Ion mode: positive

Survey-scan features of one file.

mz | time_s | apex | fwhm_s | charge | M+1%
557.820 | 43 | 7.3e1 | 3 | - | -
140.963 | 44 | 3.5e2 | 4 | - | -
112.009 | 44 | 3.4e2 | 4 | - | -
254.934 | 44 | 3.0e2 | 4 | - | -
128.024 | 44 | 1.4e2 | 4 | - | -
151.037 | 44 | 1.3e2 | 4 | - | -
415.857 | 44 | 1.1e2 | 3 | - | -
244.865 | 44 | 8.6e1 | 3 | - | -
526.863 | 44 | 6.8e1 | 3 | - | -
114.992 | 44 | 1.4e2 | 4 | - | -
141.963 | 44 | 1.1e2 | 5 | - | -
322.852 | 46 | 4.3e2 | 2 | - | -
488.758 | 46 | 2.7e2 | 2 | - | -
526.724 | 47 | 2.7e2 | 2 | - | -
274.865 | 47 | 2.6e2 | 3 | - | -
442.769 | 47 | 2.0e2 | 3 | - | -
190.909 | 47 | 9.7e1 | 3 | - | -
444.770 | 47 | 8.5e1 | 2 | - | -
716.558 | 47 | 3.7e2 | 2 | - | -
464.702 | 47 | 3.0e2 | 2 | - | -
800.511 | 47 | 2.5e2 | 2 | - | -
802.506 | 47 | 1.8e2 | 3 | - | -
291.842 | 47 | 1.5e2 | 3 | - | -
1056.367 | 47 | 8.8e1 | 3 | - | -
888.461 | 47 | 8.1e1 | 3 | - | -
290.833 | 48 | 2.6e3 | 3 | - | -
206.876 | 48 | 1.6e3 | 3 | - | -
122.925 | 48 | 9.7e2 | 2 | - | -
292.835 | 48 | 8.9e2 | 3 | - | -
542.694 | 48 | 7.9e2 | 3 | - | -
208.881 | 48 | 5.1e2 | 3 | - | -
460.739 | 48 | 3.1e2 | 3 | - | -
124.926 | 48 | 2.1e2 | 3 | - | -
528.722 | 48 | 1.4e2 | 3 | - | -
870.486 | 48 | 1.2e2 | 3 | - | -
294.833 | 48 | 1.1e2 | 3 | - | -
1042.382 | 48 | 9.0e1 | 3 | - | -
1044.367 | 48 | 8.2e1 | 2 | - | -
207.888 | 48 | 7.5e1 | 3 | - | -
706.544 | 48 | 1.1e2 | 3 | - | -
